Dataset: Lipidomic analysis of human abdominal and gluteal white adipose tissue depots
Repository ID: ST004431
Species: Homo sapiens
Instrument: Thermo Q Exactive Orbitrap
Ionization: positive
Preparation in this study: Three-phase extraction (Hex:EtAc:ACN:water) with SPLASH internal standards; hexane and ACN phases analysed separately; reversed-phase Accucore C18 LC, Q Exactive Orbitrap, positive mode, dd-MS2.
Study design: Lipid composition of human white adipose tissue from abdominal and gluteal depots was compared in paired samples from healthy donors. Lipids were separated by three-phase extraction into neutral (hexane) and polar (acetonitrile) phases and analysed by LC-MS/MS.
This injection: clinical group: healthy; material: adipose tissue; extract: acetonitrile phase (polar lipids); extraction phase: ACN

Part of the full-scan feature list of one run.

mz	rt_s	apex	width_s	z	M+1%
915.5440	585	1.6e5	13	-	-
328.2485	585	1.4e5	172	-	-
922.4771	585	1.4e5	13	-	-
719.6298	585	1.3e5	13	-	-
864.7662	585	1.3e5	32	-	-
267.1723	585	1.1e5	425	-	-
277.1289	585	1.0e5	374	-	-
866.7788	585	9.2e4	38	-	-
270.2795	585	8.5e4	24	-	-
779.5419	588	5.9e5	13	2	113
889.5293	588	5.4e5	16	1	37
603.5355	588	4.0e5	11	-	-
760.0519	588	3.0e5	11	-	-
739.5969	588	2.7e5	13	-	-
704.6610	588	2.6e5	11	-	-
771.6213	588	2.5e5	11	-	-
929.5197	588	2.5e5	13	-	-
828.6154	588	2.4e5	11	1	53
940.5274	588	2.3e5	11	-	-
729.0552	588	2.1e5	11	-	-
851.5043	588	1.9e5	13	-	-
790.0225	588	1.7e5	11	-	-
764.6385	588	1.1e5	22	-	-
513.4198	588	9.4e4	24	-	-
270.2150	588	8.2e4	232	-	-
510.4890	590	4.4e5	11	-	-
755.0379	590	3.3e5	13	-	-
779.5783	590	2.9e5	22	-	-
769.0532	590	2.6e5	11	-	-
856.5829	590	2.0e5	13	-	-
845.5069	590	1.9e5	13	-	-
776.6043	590	1.9e5	11	-	-
813.4989	590	1.4e5	11	-	-
314.1475	590	1.2e5	291	-	-
314.2774	590	1.1e5	73	-	-
288.2539	590	1.0e5	302	-	-
298.2464	590	8.5e4	304	-	-
385.3468	593	4.8e5	11	-	-
769.5939	593	4.4e5	27	-	-
532.4711	593	3.6e5	11	-	-
285.2066	593	1.2e5	454	-	-
891.5457	599	4.0e5	14	1	51
806.0625	599	4.0e5	16	-	-
767.0644	599	3.2e5	19	-	-
274.2742	599	1.2e5	70	-	-
277.2169	599	9.4e4	409	-	-
807.0657	601	4.8e5	13	-	-
768.0466	601	4.8e5	16	2	141
900.5037	601	3.9e5	16	1	69
1172.8394	601	3.6e5	11	-	-
839.5646	601	3.6e5	19	-	-
742.0634	601	3.2e5	11	-	-
780.6112	601	2.9e5	13	-	-
789.0389	601	2.9e5	19	-	-
942.5427	601	2.1e5	14	-	-
1052.5010	601	1.8e5	19	-	-
417.3014	601	1.8e5	35	-	-
757.0540	601	1.7e5	21	-	-
852.0206	601	1.3e5	13	-	-
339.2894	601	1.3e5	59	-	-
851.7874	601	1.3e5	43	-	-
549.9187	601	1.2e5	21	-	-
516.3911	601	1.1e5	22	-	-
716.5219	604	6.0e5	11	-	-
792.5502	604	5.0e5	27	2	133
864.5163	604	4.8e5	16	-	-
710.5140	604	4.5e5	19	-	-
784.4866	604	4.3e5	11	-	-
724.5297	604	4.3e5	13	-	-
1159.3328	604	4.2e5	8	2	182
984.5145	604	4.2e5	19	1	38
522.5982	604	4.1e5	19	1	35
878.5206	604	4.0e5	19	1	41
881.5026	604	2.4e5	14	-	-
933.5178	604	2.0e5	13	-	-
842.5237	604	1.5e5	13	-	-
836.5438	607	5.0e5	16	1	81
906.4986	607	1.9e5	11	-	-
762.5410	607	1.7e5	16	-	-
336.3109	607	9.6e4	22	-	-
514.4836	607	9.5e4	22	-	-
923.4877	607	8.7e4	22	-	-
776.5453	609	3.7e5	19	1	58
739.5749	609	1.7e5	13	-	-
756.5908	609	1.5e5	24	-	-
265.1804	609	1.2e5	406	-	-
700.5740	612	3.7e5	11	-	-
840.5858	612	2.1e5	11	-	-
565.3865	612	1.4e5	16	-	-
275.2584	612	1.0e5	13	-	-
436.8711	612	7.9e4	30	-	-
368.8831	615	1.1e5	22	-	-
300.2177	615	9.6e4	380	-	-
730.5753	617	4.2e5	11	1	47
764.5207	617	3.5e5	14	1	55
519.4394	617	1.9e5	40	-	-
824.6129	617	1.4e5	14	1	54
424.8974	617	9.0e4	19	-	-
390.3218	617	7.6e4	24	-	-
792.4924	620	5.0e5	11	1	36
833.5875	620	3.4e5	24	-	-
760.4883	620	2.9e5	11	-	-
488.8732	620	1.2e5	30	-	-
304.1546	620	1.1e5	132	-	-
439.3827	620	1.0e5	27	-	-
505.3906	620	1.0e5	22	-	-
509.5045	623	6.3e5	14	1	38
753.6709	623	5.5e5	16	-	-
778.0732	623	5.3e5	11	2	111
776.0986	623	5.2e5	11	-	-
860.5706	623	4.3e5	16	1	52
882.5579	623	3.5e5	14	1	42
791.0803	623	3.2e5	11	-	-
798.0657	623	2.9e5	16	-	-
531.4872	623	2.4e5	11	-	-
822.6007	623	1.6e5	22	-	-
362.2903	623	8.9e4	24	-	-
285.2426	623	7.7e4	38	-	-
873.5304	626	3.6e5	13	-	-
924.5299	626	3.5e5	13	1	49
895.1902	626	3.2e5	14	1	86
894.1844	626	3.2e5	14	-	-
911.5704	626	3.2e5	16	1	69
751.6023	626	2.7e5	16	-	-
771.0828	626	1.7e5	16	-	-
415.2729	626	1.1e5	43	-	-
377.3263	626	1.0e5	40	-	-
268.2120	626	8.7e4	35	-	-
862.5567	628	1.9e5	11	-	-
376.3066	628	1.2e5	278	-	-
272.9447	628	9.8e4	24	-	-
425.1350	628	9.1e4	38	-	-
552.1976	628	8.3e4	24	-	-
363.2927	628	8.1e4	30	-	-
518.4573	631	5.6e5	13	1	39
473.3995	631	4.6e5	16	-	-
818.5683	631	3.4e5	13	-	-
802.5581	631	1.8e5	13	-	-
522.3849	631	1.7e5	59	-	-
992.5195	631	1.5e5	13	-	-
442.3014	631	9.2e4	32	-	-
546.4869	634	3.3e5	13	-	-
736.5290	634	3.1e5	11	1	61
420.8856	634	2.1e5	32	-	-
566.8890	634	1.6e5	32	-	-
379.9168	634	1.4e5	27	-	-
838.5611	634	1.3e5	27	-	-
352.2463	634	1.3e5	27	-	-
454.2929	634	1.1e5	24	-	-
324.2169	634	1.0e5	11	-	-
739.5748	636	3.1e5	16	-	-
884.5734	636	1.7e5	19	-	-
714.4697	636	9.8e4	32	-	-
433.3322	636	9.5e4	30	-	-
768.6480	639	1.8e5	27	-	-
659.2880	639	1.7e5	185	-	-
798.6455	639	1.4e5	43	-	-
528.4994	639	1.2e5	27	-	-
866.7811	639	1.1e5	56	-	-
626.5380	639	9.2e4	16	-	-
858.5608	642	4.7e5	16	1	62
561.4499	642	4.1e5	16	1	31
765.0582	642	3.8e5	11	-	-
742.6651	642	3.8e5	19	-	-
900.5320	642	3.2e5	16	-	-
862.4916	642	2.2e5	16	-	-
850.5367	642	1.8e5	19	-	-
773.0568	642	1.5e5	13	-	-
904.4665	644	3.4e5	13	-	-
383.3161	644	2.4e5	11	-	-
638.6108	644	1.9e5	13	-	-
714.5376	644	1.7e5	32	-	-
763.5463	644	1.7e5	13	-	-
838.7497	644	1.4e5	27	-	-
730.5404	644	1.3e5	24	-	-
674.4115	644	1.1e5	57	-	-
330.2639	644	1.1e5	57	-	-
802.5742	647	6.2e5	13	1	51
836.4796	647	6.1e5	16	1	43
731.4942	647	4.9e5	13	-	-
668.6193	647	4.9e5	11	-	-
856.5074	647	4.7e5	13	1	43
605.5507	647	4.2e5	13	1	42
593.4190	647	4.2e5	21	1	38
600.5210	647	4.1e5	32	1	54
753.4234	647	2.7e5	11	-	-
502.2941	647	2.3e5	11	-	-
583.5110	647	2.3e5	11	-	-
826.4505	647	2.1e5	13	-	-
853.4671	647	1.7e5	11	-	-
396.3676	647	1.6e5	169	-	-
453.3258	647	1.5e5	51	-	-
563.4672	647	1.4e5	11	-	-
655.3370	647	1.4e5	492	-	-
637.9706	647	1.4e5	27	-	-
511.4728	647	1.4e5	35	-	-
460.3644	647	1.3e5	819	-	-
642.5321	647	1.2e5	46	-	-
252.1890	647	1.2e5	54	-	-
421.3370	647	8.5e4	46	-	-
